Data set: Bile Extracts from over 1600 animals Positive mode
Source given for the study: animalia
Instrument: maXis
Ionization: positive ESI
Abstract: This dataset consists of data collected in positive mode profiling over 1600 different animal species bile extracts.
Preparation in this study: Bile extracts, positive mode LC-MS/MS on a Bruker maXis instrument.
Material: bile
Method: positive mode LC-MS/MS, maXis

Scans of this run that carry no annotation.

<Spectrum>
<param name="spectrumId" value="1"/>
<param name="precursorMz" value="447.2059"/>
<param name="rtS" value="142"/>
<mzs>157.075 169.073 241.105 145.075 212.079 200.076 198.100 199.086 284.108 229.101 187.087 253.106 170.058 115.053 114.067 270.123 313.134 325.130 255.094 271.111 272.103 186.102 230.087 243.083 156.073 242.092 224.076 126.070</mzs>
<intensities>1000 968 553 391 363 356 355 333 313 283 273 251 223 209 203 175 167 166 145 144 144 137 126 126 125 124 114 112</intensities>
</Spectrum>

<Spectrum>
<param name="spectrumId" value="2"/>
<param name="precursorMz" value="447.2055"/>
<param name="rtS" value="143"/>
<mzs>157.071 169.074 199.083 241.104 212.079 229.106 200.081 198.097 145.074 126.069 114.068 242.091 272.112 313.136 284.110 271.116 186.100 253.108 254.091 187.084 224.078 156.080 255.085 170.063 230.099 228.109 259.114 296.108</mzs>
<intensities>1000 917 492 472 465 421 392 373 363 346 302 245 232 229 210 206 201 199 197 194 191 189 182 180 165 161 138 133</intensities>
</Spectrum>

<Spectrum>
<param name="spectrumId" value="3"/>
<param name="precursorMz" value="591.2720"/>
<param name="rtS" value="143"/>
<mzs>241.107 229.106 157.076 313.137 169.074 284.109 356.142 385.171 145.077 272.111 200.079 301.136 186.100 217.105 397.170 325.135 198.099 428.179 368.144 212.078 373.168 199.084 327.117 296.112 253.105 270.130 282.132 344.147</mzs>
<intensities>1000 929 898 834 829 767 646 615 582 562 518 492 443 423 392 387 380 378 359 346 318 281 253 246 242 241 203 201</intensities>
</Spectrum>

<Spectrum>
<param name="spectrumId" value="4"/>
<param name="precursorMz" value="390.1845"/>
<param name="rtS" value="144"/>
<mzs>169.074 203.110 157.072 175.117 145.074 212.078 126.070 231.099 189.088 172.104 199.089 212.109 114.068 296.117 186.101 156.076 147.086 241.105 213.085 198.104 175.082 214.121 215.126 99.060 224.078 200.071 151.073 188.084</mzs>
<intensities>1000 610 485 365 328 306 292 241 239 238 232 222 221 219 213 208 202 190 188 187 184 183 169 168 166 156 145 141</intensities>
</Spectrum>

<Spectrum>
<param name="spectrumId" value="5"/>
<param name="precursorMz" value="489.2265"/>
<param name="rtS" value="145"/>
<mzs>157.074 241.105 169.074 284.111 313.135 212.079 229.106 200.080 145.074 356.141 114.070 198.099 186.101 272.110 327.114 199.086 253.106 301.137 255.082 126.068 224.080 188.083 217.104 325.137 296.113 242.096 385.163 270.131</mzs>
<intensities>1000 613 604 499 441 406 393 369 321 267 245 237 220 214 196 168 161 144 138 125 105 100 96 96 96 91 91 89</intensities>
</Spectrum>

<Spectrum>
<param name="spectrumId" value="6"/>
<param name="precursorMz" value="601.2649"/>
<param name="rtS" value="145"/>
<mzs>241.106 157.076 313.133 169.075 284.110 397.166 198.100 356.145 229.107 385.173 368.144 325.136 212.081 200.085 428.173 283.117 457.199 343.148 272.109 398.155 217.106 327.119 186.101 354.165 427.184 282.134 344.148 439.176</mzs>
<intensities>1000 915 738 695 630 566 561 527 502 492 488 482 467 454 411 399 399 385 367 361 344 330 319 309 297 284 284 282</intensities>
</Spectrum>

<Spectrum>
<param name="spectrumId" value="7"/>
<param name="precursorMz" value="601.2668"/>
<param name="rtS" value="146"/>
<mzs>241.105 313.134 284.110 169.077 397.163 157.074 301.133 325.135 356.138 229.104 272.114 385.165 368.148 354.156 427.173 296.116 428.173 373.168 198.104 469.198 440.178 457.205 253.105 186.102 271.118 368.120 409.172 512.201</mzs>
<intensities>1000 753 708 614 613 608 605 603 589 572 550 531 498 493 477 447 443 432 424 420 409 401 400 394 378 356 337 333</intensities>
</Spectrum>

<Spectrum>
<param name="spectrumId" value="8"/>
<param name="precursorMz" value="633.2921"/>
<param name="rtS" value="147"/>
<mzs>241.107 313.135 229.106 356.147 301.137 169.074 329.143 385.165 157.074 397.166 284.106 325.143 200.080 224.062 457.193 272.112 428.165 327.125 198.099 354.151 210.083 271.112 440.170 342.152 282.129 368.144 469.200 270.133</mzs>
<intensities>1000 990 931 854 852 846 836 818 695 676 599 565 553 490 428 423 417 413 406 390 388 374 354 348 347 342 341 333</intensities>
</Spectrum>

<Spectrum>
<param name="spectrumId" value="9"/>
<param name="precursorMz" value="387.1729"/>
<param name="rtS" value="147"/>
<mzs>169.074 126.069 157.072 241.103 156.078 170.058 198.105 253.101 200.083 199.083 212.069 159.076 213.077 140.048 115.052 224.082 296.111 145.073 182.080 250.114 284.113 254.091 188.106 310.134 228.105 163.076 211.089 229.111</mzs>
<intensities>1000 889 732 481 440 354 347 338 323 289 279 275 249 232 214 214 207 201 196 195 190 189 186 172 171 170 166 165</intensities>
</Spectrum>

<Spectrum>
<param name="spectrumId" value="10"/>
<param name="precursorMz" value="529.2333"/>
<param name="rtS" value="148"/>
<mzs>241.104 169.072 157.072 229.106 356.142 284.110 313.138 385.168 272.109 428.175 368.139 253.106 200.081 457.200 325.137 212.082 145.076 217.104 397.172 271.117 199.087 186.101 198.098 301.135 296.112 270.134 344.140 373.164</mzs>
<intensities>1000 853 820 811 799 768 713 609 466 448 438 429 404 362 341 337 321 310 298 298 295 280 271 270 260 257 242 215</intensities>
</Spectrum>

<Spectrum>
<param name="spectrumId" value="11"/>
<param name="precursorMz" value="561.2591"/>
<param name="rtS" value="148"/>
<mzs>241.105 313.134 157.076 229.106 284.109 356.141 169.075 200.082 301.133 272.113 198.103 212.080 385.167 368.141 145.075 325.135 186.102 217.105 397.168 428.176 282.132 199.087 270.130 253.103 271.117 327.117 187.083 114.070</mzs>
<intensities>1000 796 777 710 676 605 557 543 417 399 389 387 354 338 323 316 310 286 283 265 255 231 229 227 226 226 216 197</intensities>
</Spectrum>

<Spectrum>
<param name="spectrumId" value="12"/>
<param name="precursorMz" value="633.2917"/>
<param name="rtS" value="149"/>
<mzs>241.106 313.135 284.109 157.074 229.104 169.073 356.139 397.164 325.134 301.135 354.165 385.170 272.108 428.170 271.119 469.201 198.100 145.074 457.190 186.101 282.130 200.082 368.144 440.174 344.143 253.106 255.089 224.071</mzs>
<intensities>1000 959 926 866 858 825 797 791 639 619 571 571 567 512 504 482 474 456 425 419 386 373 358 358 349 347 330 328</intensities>
</Spectrum>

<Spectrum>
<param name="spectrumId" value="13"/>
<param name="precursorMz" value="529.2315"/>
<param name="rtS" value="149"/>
<mzs>157.075 241.103 284.110 313.139 169.073 229.106 356.141 200.081 385.169 428.176 301.135 296.110 272.112 198.097 325.136 212.077 457.202 217.105 145.074 368.137 253.104 186.098 344.145 270.129 114.070 283.118 224.080 327.119</mzs>
<intensities>1000 913 911 831 785 723 695 680 606 549 471 452 428 418 406 384 370 336 318 310 309 303 277 277 227 226 215 214</intensities>
</Spectrum>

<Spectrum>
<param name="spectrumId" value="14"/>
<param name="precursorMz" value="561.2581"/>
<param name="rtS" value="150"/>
<mzs>157.075 241.104 229.105 169.076 313.136 284.111 356.140 272.109 385.168 145.075 217.105 186.103 301.134 198.102 325.134 200.081 212.081 428.172 270.130 253.102 114.071 368.138 314.119 282.131 296.114 397.165 242.096 271.115</mzs>
<intensities>1000 936 850 832 825 817 780 630 583 482 478 441 441 424 420 406 405 361 354 353 337 302 298 293 292 272 262 254</intensities>
</Spectrum>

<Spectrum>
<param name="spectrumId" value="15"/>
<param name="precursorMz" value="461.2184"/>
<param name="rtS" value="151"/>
<mzs>169.075 157.076 241.104 212.080 253.106 198.100 114.069 199.083 126.069 200.080 284.110 145.075 296.099 272.119 325.134 170.077 186.097 301.135 188.086 224.079 213.088 115.053 229.104 210.103 159.079 170.064 254.087 184.073</mzs>
<intensities>1000 670 593 406 382 353 263 255 214 199 192 188 182 179 160 155 148 145 132 132 132 129 126 125 124 122 119 116</intensities>
</Spectrum>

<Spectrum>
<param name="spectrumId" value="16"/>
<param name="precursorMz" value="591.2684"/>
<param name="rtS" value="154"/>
<mzs>229.106 157.075 313.138 169.074 241.106 284.109 356.142 200.079 272.114 301.133 212.080 397.165 198.102 368.143 385.164 217.105 440.179 428.176 270.131 325.137 186.097 253.103 327.110 296.112 342.159 457.194 145.070 114.071</mzs>
<intensities>1000 984 974 755 712 613 604 570 556 502 450 432 415 404 401 392 343 328 322 316 314 307 302 293 293 272 270 264</intensities>
</Spectrum>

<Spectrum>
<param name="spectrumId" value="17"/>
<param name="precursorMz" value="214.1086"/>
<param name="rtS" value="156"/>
<mzs>138.057 124.077 139.059 120.048 95.055 110.063 168.070 185.068 107.054 166.092 157.092 96.053 105.076 123.027</mzs>
<intensities>1000 170 125 123 111 73 49 46 43 42 34 32 31 30</intensities>
</Spectrum>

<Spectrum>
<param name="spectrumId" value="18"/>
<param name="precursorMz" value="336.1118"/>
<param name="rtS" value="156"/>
<mzs>137.062 165.058 126.025 138.067 166.061 109.069 290.076 169.070</mzs>
<intensities>1000 723 245 89 69 51 43 30</intensities>
</Spectrum>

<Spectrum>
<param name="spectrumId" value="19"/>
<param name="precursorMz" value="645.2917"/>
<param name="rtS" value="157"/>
<mzs>397.167 157.076 241.103 169.075 356.142 469.201 325.136 440.175 385.170 512.210 313.132 354.168 284.112 368.149 342.158 426.194 253.104 229.104 411.146 301.141 198.100 290.065 271.125 409.152 452.172 270.131 272.108 337.133</mzs>
<intensities>1000 897 895 765 674 669 561 558 541 525 521 492 477 450 434 425 411 407 394 390 371 352 351 347 339 330 326 321</intensities>
</Spectrum>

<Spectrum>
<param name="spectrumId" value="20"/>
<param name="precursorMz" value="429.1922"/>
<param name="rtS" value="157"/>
<mzs>169.077 148.064 224.080 212.077 126.069 296.110 253.100 184.072 198.099 156.074 157.075 241.103 170.061 272.107 186.088 140.047 145.075 252.132 250.097 200.083 212.112 202.117 255.105 226.116 300.124 104.114 199.091 284.096</mzs>
<intensities>1000 448 430 385 319 317 302 298 285 270 266 245 231 209 173 172 169 168 163 163 160 157 156 154 153 151 150 146</intensities>
</Spectrum>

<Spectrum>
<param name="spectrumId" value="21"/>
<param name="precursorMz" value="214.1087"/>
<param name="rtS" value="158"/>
<mzs>138.057 139.060 124.079 125.083 185.070 198.134 120.045 168.067 140.053 125.066</mzs>
<intensities>1000 146 111 59 59 57 46 44 39 32</intensities>
</Spectrum>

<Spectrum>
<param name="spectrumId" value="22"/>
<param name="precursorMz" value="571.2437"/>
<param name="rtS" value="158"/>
<mzs>571.243 427.182 499.209 470.187 355.144 241.106 325.134 169.072 398.150 271.117 368.142 440.176 157.076 415.179 397.169 314.121 284.112 283.116 313.140 343.141 296.110 229.105 326.121 428.176 356.140 259.118 411.143 384.174</mzs>
<intensities>1000 613 462 448 413 408 397 362 276 269 267 265 264 252 251 219 219 215 200 198 188 187 185 181 181 179 176 169</intensities>
</Spectrum>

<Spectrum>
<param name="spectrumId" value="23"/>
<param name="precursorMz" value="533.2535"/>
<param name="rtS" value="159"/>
<mzs>169.074 241.104 157.074 212.081 198.098 325.140 229.105 253.105 368.137 284.110 296.105 313.136 199.088 200.079 126.071 282.129 283.117 114.068 145.073 354.158 270.133 224.079 290.068 411.148 271.118 186.101 440.171 272.113</mzs>
<intensities>1000 743 674 474 470 449 439 420 366 363 357 353 306 258 255 244 242 222 220 199 198 196 195 189 182 181 174 170</intensities>
</Spectrum>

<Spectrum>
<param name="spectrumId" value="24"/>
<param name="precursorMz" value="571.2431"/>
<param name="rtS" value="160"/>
<mzs>241.106 169.074 157.074 325.139 368.142 313.134 229.105 397.169 427.172 469.202 198.099 253.108 290.070 499.214 440.175 355.155 283.109 212.081 284.113 296.118 165.052 354.166 301.126 186.099 411.155 356.142 145.076 398.164</mzs>
<intensities>1000 723 698 678 639 583 430 409 400 400 372 369 361 352 341 325 311 300 299 296 287 286 281 279 279 265 262 258</intensities>
</Spectrum>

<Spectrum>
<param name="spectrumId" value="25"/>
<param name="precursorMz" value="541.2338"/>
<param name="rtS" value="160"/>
<mzs>397.170 368.142 469.200 241.102 440.175 541.227 157.077 325.134 313.138 169.073 409.165 229.104 284.106 253.108 198.099 354.163 470.204 212.079 296.108 165.056 270.130 385.160 282.130 380.139 366.164 398.167 217.108 426.191</mzs>
<intensities>1000 852 769 649 601 597 546 470 408 407 405 388 370 368 343 301 297 291 281 272 270 256 252 242 222 215 215 215</intensities>
</Spectrum>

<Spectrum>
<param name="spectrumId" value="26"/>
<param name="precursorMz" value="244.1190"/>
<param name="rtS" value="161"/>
<mzs>138.057 150.057 168.067 122.062 109.065 139.044 124.080 137.044 140.069 107.054 141.058 123.049 145.052 110.068 125.067 99.007 169.137 169.066 184.098 95.056 181.051 214.111 173.081 151.054 154.088 156.064 115.051 182.089</mzs>
<intensities>1000 685 447 230 102 99 77 74 68 67 65 64 63 59 59 58 57 53 52 47 46 41 41 40 40 39 37 36</intensities>
</Spectrum>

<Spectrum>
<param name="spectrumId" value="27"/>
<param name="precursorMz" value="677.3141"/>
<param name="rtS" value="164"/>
<mzs>397.169 241.105 356.143 313.133 157.073 385.167 325.137 229.105 169.075 440.170 368.140 342.160 428.171 284.111 469.200 541.233 409.163 253.107 301.136 355.146 282.133 438.198 512.207 296.114 198.102 272.110 314.130 217.107</mzs>
<intensities>1000 993 926 757 701 697 642 626 576 576 539 516 505 504 450 438 429 416 412 378 376 374 370 352 329 322 315 311</intensities>
</Spectrum>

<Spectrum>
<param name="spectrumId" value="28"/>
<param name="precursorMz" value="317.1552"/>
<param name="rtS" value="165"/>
<mzs>222.123 208.110 176.085 284.157 239.115 178.095 254.150 240.125 162.064 157.074 250.161 169.079 270.129 269.124 238.123 315.195 202.115 272.105 223.125 285.158 269.103 224.101 163.076 227.087 241.100 152.071 151.080 192.098</mzs>
<intensities>1000 810 740 639 568 448 425 323 314 275 217 213 209 199 191 191 183 182 181 177 165 164 145 142 141 140 139 136</intensities>
</Spectrum>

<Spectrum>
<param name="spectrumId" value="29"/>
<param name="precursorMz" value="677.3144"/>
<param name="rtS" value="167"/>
<mzs>313.137 397.168 241.105 284.107 356.144 325.139 440.173 469.206 385.169 354.161 198.102 282.132 157.072 229.102 368.144 427.178 301.130 512.209 272.114 270.132 343.144 428.177 380.140 327.117 200.079 541.233 355.145 271.120</mzs>
<intensities>1000 815 808 778 678 626 621 608 540 534 500 494 488 484 479 444 425 423 396 365 351 339 339 338 337 337 330 326</intensities>
</Spectrum>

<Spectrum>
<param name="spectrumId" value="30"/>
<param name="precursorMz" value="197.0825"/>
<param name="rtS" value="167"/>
<mzs>137.063 109.068 138.065 137.030</mzs>
<intensities>1000 157 132 52</intensities>
</Spectrum>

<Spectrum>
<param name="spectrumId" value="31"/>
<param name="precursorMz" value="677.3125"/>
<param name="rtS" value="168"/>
<mzs>241.106 313.134 157.071 229.105 397.162 356.140 169.071 284.110 469.197 368.142 457.198 325.133 440.172 385.162 270.134 301.132 428.177 296.112 198.102 512.207 426.187 354.160 409.165 186.102 398.165 366.164 343.148 500.205</mzs>
<intensities>1000 841 719 686 665 660 646 612 612 600 588 571 548 535 487 480 477 441 432 429 419 409 401 400 389 357 351 346</intensities>
</Spectrum>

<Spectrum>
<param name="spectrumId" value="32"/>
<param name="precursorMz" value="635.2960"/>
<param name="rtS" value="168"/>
<mzs>157.074 313.139 229.104 169.074 241.103 272.110 284.111 397.161 356.142 368.140 301.135 385.170 200.079 325.133 440.175 145.075 469.196 198.100 296.108 217.104 186.099 253.108 212.083 373.171 428.179 409.169 271.118 174.099</mzs>
<intensities>1000 963 869 827 808 592 588 549 511 425 406 399 397 392 375 366 353 339 307 302 297 290 262 254 254 246 244 239</intensities>
</Spectrum>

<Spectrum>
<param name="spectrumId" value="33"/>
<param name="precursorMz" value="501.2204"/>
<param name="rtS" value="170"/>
<mzs>169.075 157.074 284.113 241.101 253.106 198.104 212.081 145.072 126.069 143.090 397.175 272.111 224.076 200.080 199.083 296.108 368.144 255.092 158.086 251.087 385.159 184.075 313.136 325.140 356.136 229.112 114.074 283.126</mzs>
<intensities>1000 878 499 477 417 409 380 368 333 329 327 314 291 279 262 254 253 247 239 236 233 226 226 222 219 213 209 204</intensities>
</Spectrum>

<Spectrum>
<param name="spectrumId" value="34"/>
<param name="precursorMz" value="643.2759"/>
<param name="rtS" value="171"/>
<mzs>241.104 397.168 169.074 469.200 313.137 325.136 368.142 229.107 200.080 157.076 284.113 427.179 356.142 145.072 440.177 385.171 481.191 409.159 482.179 270.134 499.208 470.191 512.217 542.230 272.109 524.212 571.243 426.202</mzs>
<intensities>1000 995 976 921 917 905 856 790 691 666 641 622 611 550 550 527 517 499 493 476 469 461 450 438 428 420 416 405</intensities>
</Spectrum>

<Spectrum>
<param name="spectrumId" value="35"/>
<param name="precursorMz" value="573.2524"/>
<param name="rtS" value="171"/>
<mzs>241.103 169.073 157.075 296.108 313.137 229.108 253.100 198.095 284.107 440.169 325.129 368.134 200.074 356.144 271.115 397.169 242.099 326.130 355.150 326.113 469.195 409.166 187.086 457.189 343.143 199.080 571.248 301.132</mzs>
<intensities>1000 789 707 636 610 560 542 502 438 388 375 368 364 354 348 335 321 315 310 309 300 295 294 281 279 276 272 271</intensities>
</Spectrum>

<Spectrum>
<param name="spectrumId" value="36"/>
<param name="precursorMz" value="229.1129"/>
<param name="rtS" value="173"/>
<mzs>137.063 109.067 125.066 149.064 168.103 123.077 227.074 167.066 185.061 126.076 97.029 154.086 197.078 112.084 139.081 197.059 168.068 175.103 213.070 186.093 212.131 214.047 203.070 148.038 183.055 152.068 156.105 116.060</mzs>
<intensities>1000 245 152 98 98 92 88 82 81 79 78 77 77 77 72 68 68 66 65 62 62 61 60 59 58 58 58 56</intensities>
</Spectrum>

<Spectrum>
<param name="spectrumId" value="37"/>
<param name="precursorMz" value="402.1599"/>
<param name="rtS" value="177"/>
<mzs>145.104 231.103 203.107 175.113 187.113 189.089 232.106 185.096 161.098 159.122 231.063 400.190 176.112 177.082 213.096 207.091 183.075 159.077 235.112 157.103 204.110 157.070 202.121 169.070 164.076 190.092 137.037 229.092</mzs>
<intensities>1000 718 693 598 355 255 201 170 169 164 151 145 143 140 138 136 135 134 127 119 119 111 109 108 103 103 102 102</intensities>
</Spectrum>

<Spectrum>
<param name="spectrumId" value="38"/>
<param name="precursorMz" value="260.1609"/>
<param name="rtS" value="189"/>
<mzs>126.067 107.051 154.102 187.006 157.099 202.120 135.080 138.059 184.104 137.063 136.076 243.053 185.096 105.075 189.048 203.124 157.073 123.045 220.063 129.062 95.054 143.118 195.056 245.045 200.065 155.021 214.115 246.060</mzs>
<intensities>1000 900 565 481 442 437 275 263 223 210 198 169 168 138 129 125 125 122 122 120 113 111 110 108 107 106 105 103</intensities>
</Spectrum>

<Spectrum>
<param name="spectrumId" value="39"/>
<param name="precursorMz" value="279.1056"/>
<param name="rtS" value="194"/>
<mzs>279.105 245.068 205.062 191.083 191.038 192.107 197.015 207.105 187.077 175.055 171.089 208.100 192.065 159.082 235.074 173.084 243.056 221.056 123.047 147.055 201.061 171.120 163.069 200.074 162.067 181.016 182.042 249.094</mzs>
<intensities>1000 298 248 227 213 182 180 177 175 169 167 162 154 152 149 147 147 146 140 138 137 136 132 132 130 130 130 129</intensities>
</Spectrum>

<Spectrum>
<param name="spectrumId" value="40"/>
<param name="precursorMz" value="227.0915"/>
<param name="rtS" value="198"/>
<mzs>212.145 182.097 170.098 184.110 210.128 211.139 168.080 171.101 198.131 138.057 196.104 140.074 124.083 152.059 95.049 109.101 119.088 135.068 137.063 165.091 139.043 148.071 109.068 212.090 124.065 107.089 152.036 137.097</mzs>
<intensities>1000 329 269 201 199 140 110 89 87 83 81 79 73 66 59 57 57 56 53 52 51 50 50 48 47 47 46 45</intensities>
</Spectrum>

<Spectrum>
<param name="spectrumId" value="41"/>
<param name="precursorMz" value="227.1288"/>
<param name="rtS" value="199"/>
<mzs>212.143 210.130 170.099 211.134 171.105 227.126 184.112 182.092 198.128 152.076 142.077 107.089 180.105 183.090 139.078 119.093 171.071 139.040 111.049 183.110 125.026 137.063 155.038 109.105 197.123 195.108 110.077 121.071</mzs>
<intensities>1000 549 385 279 241 229 207 200 159 140 135 133 131 126 116 115 112 107 106 102 100 98 97 92 91 90 87 85</intensities>
</Spectrum>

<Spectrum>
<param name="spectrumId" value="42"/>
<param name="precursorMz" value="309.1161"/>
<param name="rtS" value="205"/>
<mzs>235.081 175.063 205.063 265.091 190.093 119.089 159.082 191.082 307.164 203.071 131.084 234.119 179.078 236.089 167.073 204.102 220.061 193.094 216.115 150.060 164.071 133.065 190.129 121.068 173.102 181.094 96.051 219.066</mzs>
<intensities>1000 662 602 587 525 514 495 470 458 439 405 356 355 339 338 330 328 319 319 314 314 309 309 305 302 302 299 289</intensities>
</Spectrum>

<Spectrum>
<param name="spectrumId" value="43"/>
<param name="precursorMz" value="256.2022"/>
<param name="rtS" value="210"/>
<mzs>169.135 213.161 99.084 128.111 126.095 256.202 98.063 172.134 214.166 170.139 100.087 129.114 173.139 155.118 151.082 215.178 102.095 110.065 127.096 137.061 123.085 153.107 135.083 210.114</mzs>
<intensities>1000 961 711 668 441 314 211 189 117 94 70 58 55 43 42 42 35 35 35 34 33 32 31 30</intensities>
</Spectrum>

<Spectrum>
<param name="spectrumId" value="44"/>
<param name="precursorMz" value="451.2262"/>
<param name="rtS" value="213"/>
<mzs>237.111 191.069 238.114 239.120 219.103 257.121 237.050 184.075 255.173 194.089 203.077 257.091 227.109 153.056 236.103 229.087 180.102 173.087 201.088 149.065</mzs>
<intensities>1000 350 157 87 58 48 45 35 35 35 34 34 34 32 32 31 31 31 31 30</intensities>
</Spectrum>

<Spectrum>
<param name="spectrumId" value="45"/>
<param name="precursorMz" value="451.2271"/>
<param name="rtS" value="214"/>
<mzs>237.110 191.069 239.118 238.114 451.222 192.071 184.073 354.267 358.139 219.099 275.168 301.112 213.079 225.093 241.102 208.093 173.104 239.093 274.113 126.024 129.071 157.072 201.093 239.067 257.097 231.111 389.147 205.090</mzs>
<intensities>1000 365 177 164 129 111 107 105 99 96 96 94 91 90 87 86 86 84 83 81 80 80 79 78 78 76 76 76</intensities>
</Spectrum>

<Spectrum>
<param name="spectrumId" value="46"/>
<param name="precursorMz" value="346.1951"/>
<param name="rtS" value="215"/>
<mzs>176.084 238.120 314.170 273.122 188.108 252.136 239.120 301.115 284.162 138.064 222.122 177.082 344.201 165.089 346.198 208.111 209.101 315.176 344.173 258.110 135.086 268.127 243.113 95.092 270.144 123.080 133.106 222.088</mzs>
<intensities>1000 651 193 176 159 144 131 129 111 103 87 84 75 72 71 65 62 62 56 50 49 48 47 47 47 47 47 46</intensities>
</Spectrum>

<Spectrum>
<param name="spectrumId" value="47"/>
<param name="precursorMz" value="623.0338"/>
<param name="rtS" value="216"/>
<mzs>623.034 540.006 477.991 558.015 475.992 393.971 415.975 455.989 413.980 331.956 541.006 289.944 351.961 457.982 269.937 184.075 395.962 391.978 478.992 559.021 125.996 291.938 290.933 349.963 329.962 287.952 353.962 267.943</mzs>
<intensities>1000 988 378 356 290 285 157 156 135 131 115 105 91 86 63 63 62 57 56 50 48 45 43 43 39 39 38 37</intensities>
</Spectrum>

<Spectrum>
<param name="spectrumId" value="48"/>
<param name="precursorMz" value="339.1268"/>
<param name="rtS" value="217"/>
<mzs>339.124 205.070 175.062 126.022 189.093 253.157 235.076 202.088 147.085 265.083 125.068 203.078 185.098 150.094 148.080 143.088 133.069 173.102 216.097 133.100 221.079 249.122 161.095 136.079 213.080 203.116 173.134 208.063</mzs>
<intensities>1000 454 281 206 205 196 172 154 149 144 130 129 120 119 118 114 111 111 107 106 106 104 103 100 100 99 98 98</intensities>
</Spectrum>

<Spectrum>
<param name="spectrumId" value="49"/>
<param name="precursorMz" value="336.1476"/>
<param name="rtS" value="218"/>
<mzs>179.111 126.025 133.104 165.092 175.077 137.097 334.198 159.112 151.100 161.095 149.135 109.103 193.124 202.115 185.078 304.117 145.072 204.072 230.131 135.119 129.073 151.117 235.084 265.094 107.091 202.093 189.077 233.080</mzs>
<intensities>1000 948 675 564 501 474 440 419 407 363 356 355 345 336 334 334 330 330 329 326 319 319 315 304 303 301 286 277</intensities>
</Spectrum>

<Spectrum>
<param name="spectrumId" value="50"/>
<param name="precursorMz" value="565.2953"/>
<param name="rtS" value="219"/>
<mzs>389.251 390.282 413.302 251.178 391.288 395.293 431.311 414.304 145.051 184.076 169.163 432.324 159.108 396.286 151.152 388.145 204.128 269.189 389.145 252.180 157.101 305.148 413.222 211.100</mzs>
<intensities>1000 798 338 192 158 122 109 84 70 53 51 49 48 46 45 44 40 39 35 33 33 32 32 31</intensities>
</Spectrum>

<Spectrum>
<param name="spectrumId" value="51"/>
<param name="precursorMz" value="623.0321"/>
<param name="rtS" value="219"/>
<mzs>540.005 623.030 477.989 558.014 393.968 455.985 415.972 475.993 541.011 413.978 331.954 351.962 289.943 184.069 457.985 353.957 291.943 478.986 395.968 274.932 416.964 477.905 287.951 373.963 309.948 290.931 333.952 559.023</mzs>
<intensities>1000 802 369 322 232 199 197 174 125 125 97 90 79 65 65 63 56 55 52 52 50 49 46 45 44 44 43 43</intensities>
</Spectrum>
